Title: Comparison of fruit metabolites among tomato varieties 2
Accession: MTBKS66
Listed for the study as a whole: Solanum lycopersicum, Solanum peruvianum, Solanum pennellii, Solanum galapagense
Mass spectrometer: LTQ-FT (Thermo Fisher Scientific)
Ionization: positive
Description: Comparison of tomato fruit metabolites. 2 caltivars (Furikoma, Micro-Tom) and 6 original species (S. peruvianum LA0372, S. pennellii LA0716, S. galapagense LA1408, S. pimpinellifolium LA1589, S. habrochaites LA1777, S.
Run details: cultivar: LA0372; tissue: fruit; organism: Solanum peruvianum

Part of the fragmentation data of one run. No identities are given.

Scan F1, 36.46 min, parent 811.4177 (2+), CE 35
666.201:9
666.982:4
680.223:46
681.007:16
723.146:14
728.008:5
736.921:100
738.045:6
788.383:14
789.064:7
793.693:8
995.562:3
1065.377:3
1066.490:8
1164.477:7
1165.502:19
1166.539:5
1222.596:7

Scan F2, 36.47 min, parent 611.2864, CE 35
195.021:13
196.103:8
236.158:6
365.145:5
366.247:7
367.286:10
369.138:6
370.197:8
397.265:40
398.299:67
399.258:76
436.230:5
437.142:6
438.271:16
448.304:21
449.247:62
450.183:100
579.268:45

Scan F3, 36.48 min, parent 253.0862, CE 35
129.075:10
151.115:100
165.092:2
167.093:3
177.186:5
179.096:5
197.251:9
234.986:10
238.173:19
239.043:8

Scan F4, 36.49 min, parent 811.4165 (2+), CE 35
666.293:13
666.991:5
680.241:40
681.027:12
723.011:12
728.176:6
736.941:100
737.911:4
788.608:21
793.283:4
794.045:7
802.183:4
994.413:3
1066.555:6
1164.468:7
1165.558:16
1166.679:6
1222.511:6

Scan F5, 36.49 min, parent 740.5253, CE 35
599.365:100

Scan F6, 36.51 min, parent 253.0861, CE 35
103.071:5
107.133:4
129.065:9
151.028:100
152.169:7
169.185:2
175.053:5
177.044:7
183.080:3
185.212:3
189.994:3
197.170:3
206.990:10
225.199:17
235.283:7
238.118:11
239.181:9
244.218:4

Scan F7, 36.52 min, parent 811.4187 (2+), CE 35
666.217:12
680.205:45
680.936:16
722.987:15
727.845:5
736.431:27
737.043:100
737.870:5
788.370:15
789.115:7
793.626:7
802.126:5
1065.426:4
1066.471:7
1164.442:7
1165.496:16
1166.531:6
1222.526:7

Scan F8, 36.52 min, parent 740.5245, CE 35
599.375:100

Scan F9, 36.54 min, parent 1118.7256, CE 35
485.335:11
544.497:25
682.700:29
792.072:22
794.585:49
850.473:19
925.995:15
926.748:11
958.089:26
990.858:47
1087.158:91
1100.717:100

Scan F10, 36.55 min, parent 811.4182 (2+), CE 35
666.239:10
666.983:4
680.295:53
681.126:12
722.986:14
728.131:5
736.449:20
737.077:100
788.502:21
793.617:9
794.520:3
802.199:4
1065.324:4
1066.414:6
1164.645:10
1165.567:17
1166.615:4
1222.475:8

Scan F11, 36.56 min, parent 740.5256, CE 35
599.385:100

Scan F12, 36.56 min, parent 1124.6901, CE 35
864.487:3
899.601:2
995.605:9
1038.592:5
1062.689:3
1066.085:50
1066.694:100
1067.687:6
1096.626:5
1105.768:4
1106.618:34
1107.697:2

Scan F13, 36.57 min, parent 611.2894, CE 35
195.096:11
196.152:10
366.344:8
367.274:12
368.274:5
369.224:8
370.229:9
397.147:32
398.243:65
399.304:84
437.173:7
438.180:13
448.200:18
449.257:69
450.219:100
578.682:13
579.396:41
593.203:8

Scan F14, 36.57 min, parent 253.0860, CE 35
95.048:2
123.043:2
129.124:22
151.048:100
152.104:6
165.049:3
167.039:5
169.187:6
171.189:2
179.185:3
185.160:6
197.121:7
224.995:6
235.285:6
238.110:19
239.128:8

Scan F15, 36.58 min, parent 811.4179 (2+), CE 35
666.263:11
667.159:3
679.974:17
680.576:34
681.441:4
722.452:3
723.157:9
736.939:100
737.927:6
788.508:20
793.582:8
995.410:4
1065.462:3
1066.512:6
1164.499:8
1165.506:17
1166.407:5
1222.490:8

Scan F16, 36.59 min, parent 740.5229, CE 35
599.413:100

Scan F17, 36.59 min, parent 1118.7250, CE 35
501.431:42
665.371:31
683.411:12
719.006:14
795.624:100
944.689:24
980.118:10
1082.542:24
1100.289:21
1101.555:6

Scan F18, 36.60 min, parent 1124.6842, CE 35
864.412:2
994.560:3
995.646:8
1038.626:4
1065.776:36
1066.637:100
1067.647:3
1096.577:4
1105.831:8
1106.611:24

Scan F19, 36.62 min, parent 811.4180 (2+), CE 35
666.231:13
666.886:5
680.237:52
680.924:13
681.605:4
722.910:19
728.544:4
736.747:100
737.472:38
788.470:26
793.295:6
793.899:6
802.068:5
1066.483:7
1164.519:12
1165.555:19
1166.544:6
1222.481:8

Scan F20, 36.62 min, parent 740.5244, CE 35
599.387:100

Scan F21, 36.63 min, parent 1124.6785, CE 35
864.484:2
995.595:8
1038.626:3
1062.561:3
1065.723:22
1066.600:100
1067.624:3
1096.775:3
1106.527:29

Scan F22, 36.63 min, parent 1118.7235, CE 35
486.546:34
493.701:20
648.364:13
777.539:44
931.333:100
1060.639:22
1100.257:34
1100.934:49

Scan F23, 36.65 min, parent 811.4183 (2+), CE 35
666.237:11
667.019:3
679.811:10
680.471:49
681.387:4
722.783:12
736.787:100
737.518:20
788.369:15
789.042:7
794.025:7
1065.518:4
1066.556:6
1164.509:9
1165.512:17
1166.437:6
1221.684:5
1222.524:7

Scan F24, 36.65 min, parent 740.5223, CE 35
599.423:100

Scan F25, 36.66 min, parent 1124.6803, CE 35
995.560:7
1038.634:3
1065.708:23
1066.592:100
1067.613:3
1096.572:4
1105.640:3
1106.597:24

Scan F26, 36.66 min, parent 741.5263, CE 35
599.887:25
600.508:100

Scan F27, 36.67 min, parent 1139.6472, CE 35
1010.616:4
1053.502:3
1081.507:100
1082.417:3
1111.578:3
1121.574:40

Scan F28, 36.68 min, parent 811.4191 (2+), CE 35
665.826:4
666.610:14
680.232:46
681.002:12
722.845:11
723.448:6
728.254:6
736.775:100
737.477:33
788.577:24
793.690:9
794.553:4
1065.423:4
1066.512:9
1164.551:8
1165.569:17
1166.507:8
1222.513:8

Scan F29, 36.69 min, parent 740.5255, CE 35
599.382:100

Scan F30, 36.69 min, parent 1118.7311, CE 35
535.671:17
558.389:41
611.555:22
776.144:23
938.010:13
962.563:42
1010.372:53
1062.512:11
1082.529:80
1090.139:19
1100.291:100

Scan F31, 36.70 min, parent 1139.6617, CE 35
1010.542:3
1053.478:3
1081.574:100
1082.608:3
1111.749:3
1121.556:39

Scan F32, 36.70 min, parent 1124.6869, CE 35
899.346:3
994.586:3
995.627:8
1038.594:4
1065.776:37
1066.652:100
1067.709:3
1096.629:4
1105.816:8
1106.632:27

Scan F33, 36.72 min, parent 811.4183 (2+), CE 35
666.226:12
667.063:5
680.260:50
681.023:18
723.005:17
727.970:6
736.373:11
737.026:100
737.932:5
788.525:22
793.652:8
802.230:5
1065.519:5
1066.506:6
1164.730:10
1165.505:16
1166.418:7
1222.498:7

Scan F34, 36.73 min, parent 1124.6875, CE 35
864.468:3
994.634:4
995.599:6
1038.659:4
1065.559:44
1066.587:100
1067.568:3
1095.604:2
1096.647:4
1105.587:9
1106.601:25

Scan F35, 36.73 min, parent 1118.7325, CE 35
502.353:72
609.311:83
666.423:100
682.221:72
739.500:37
744.076:33
795.468:61
939.064:60
956.163:36
1042.391:35
1050.085:26
1100.549:40

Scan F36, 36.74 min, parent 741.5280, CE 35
599.897:22
600.593:100

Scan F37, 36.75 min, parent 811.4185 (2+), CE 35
666.155:11
667.004:4
680.235:49
680.988:16
722.848:11
723.571:4
727.756:4
728.549:5
736.790:100
737.450:33
788.486:21
793.932:9
1065.366:5
1066.432:8
1164.696:10
1165.514:17
1166.545:7
1222.531:11

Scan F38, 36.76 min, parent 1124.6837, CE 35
864.463:2
995.529:7
1038.546:4
1065.797:28
1066.627:100
1067.612:5
1096.655:4
1105.996:8
1106.665:26

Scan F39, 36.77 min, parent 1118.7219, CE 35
636.417:15
743.051:28
777.129:30
927.548:24
1047.315:25
1061.570:40
1075.910:23
1101.104:100
1101.938:17

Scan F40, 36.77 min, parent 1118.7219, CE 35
504.582:44
610.438:15
649.566:37
665.118:22
666.391:38
682.194:100
795.259:65
990.059:61
1005.469:27
1060.500:40
1064.609:56
1081.876:60

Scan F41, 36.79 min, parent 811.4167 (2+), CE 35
666.286:12
667.042:4
680.254:47
680.965:14
722.981:15
736.815:100
737.522:26
788.515:23
793.323:5
793.993:8
802.071:5
995.373:4
1066.420:8
1164.493:9
1165.543:18
1166.513:5
1221.581:5
1222.504:7

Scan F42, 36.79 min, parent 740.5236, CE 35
599.395:100

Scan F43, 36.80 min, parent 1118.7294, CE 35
371.671:27
486.400:90
595.524:26
623.289:27
631.287:82
662.396:17
759.048:44
942.630:100
976.342:40
1012.457:31
1058.207:40
1061.642:70
1074.502:38
1091.532:28
1101.000:27

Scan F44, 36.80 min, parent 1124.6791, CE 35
995.577:6
1038.624:3
1066.524:100
1067.677:3
1096.533:3
1106.516:25

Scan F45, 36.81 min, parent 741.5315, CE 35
599.546:11
600.446:100

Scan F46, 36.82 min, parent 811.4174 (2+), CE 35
666.203:15
667.022:4
680.229:48
680.979:17
723.102:10
727.782:5
728.586:5
736.784:100
737.490:32
788.499:21
794.024:8
802.245:4
1065.454:5
1066.479:9
1164.467:8
1165.514:18
1166.547:5
1222.717:8

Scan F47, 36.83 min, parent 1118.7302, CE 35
501.279:26
575.465:25
681.964:20
699.185:37
745.703:11
837.274:23
956.645:100
983.754:12
1028.625:17
1058.421:33
1060.331:27
1075.792:26
1091.807:20
1101.912:17

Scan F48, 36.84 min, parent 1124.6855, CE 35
994.553:3
995.538:7
1038.577:3
1065.575:39
1066.582:100
1067.624:4
1096.631:4
1105.628:9
1106.630:25

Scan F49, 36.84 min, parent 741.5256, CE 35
599.474:12
600.524:100

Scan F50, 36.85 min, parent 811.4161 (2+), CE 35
666.216:15
680.224:55
680.938:18
722.785:16
728.036:7
736.739:100
737.421:42
788.303:19
789.016:8
793.451:14
801.983:6
1065.503:5
1066.450:6
1164.581:8
1165.527:19
1166.464:6
1222.499:5
1223.475:5

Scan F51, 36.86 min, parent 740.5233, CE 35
599.405:100

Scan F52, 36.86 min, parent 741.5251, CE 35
599.865:36
600.477:100

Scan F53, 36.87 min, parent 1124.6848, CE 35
864.496:2
994.545:3
995.640:7
1038.618:4
1065.739:49
1066.622:100
1067.734:3
1096.647:3
1105.753:10
1106.640:25

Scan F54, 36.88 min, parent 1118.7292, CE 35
502.327:28
681.443:36
794.610:35
795.395:100
877.349:40
890.372:66
1070.844:37

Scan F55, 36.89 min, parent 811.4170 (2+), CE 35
666.163:10
666.924:5
680.377:55
723.136:13
728.178:5
736.837:100
737.546:26
788.425:18
789.286:4
793.658:12
995.372:5
1065.691:3
1066.535:7
1164.665:7
1165.542:16
1166.540:6
1221.489:4
1222.481:7

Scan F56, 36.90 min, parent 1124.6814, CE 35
864.487:2
994.605:4
995.675:6
1038.562:5
1065.630:45
1066.578:100
1067.581:3
1096.649:3
1105.639:8
1106.609:27

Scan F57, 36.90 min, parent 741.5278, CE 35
599.830:15
600.481:100

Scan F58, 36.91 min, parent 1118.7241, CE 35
381.305:15
486.414:53
599.323:14
610.539:17
624.261:27
640.867:19
666.360:100
682.492:53
686.225:14
909.604:39
1005.307:20
1100.563:76

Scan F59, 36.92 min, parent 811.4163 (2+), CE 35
666.251:18
666.946:5
680.203:63
681.011:15
722.765:16
723.508:5
736.750:100
737.457:35
788.385:18
789.109:8
793.617:10
802.129:5
995.391:6
1066.516:7
1164.449:8
1165.470:18
1166.535:7
1222.541:11

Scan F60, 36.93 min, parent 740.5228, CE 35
599.409:100
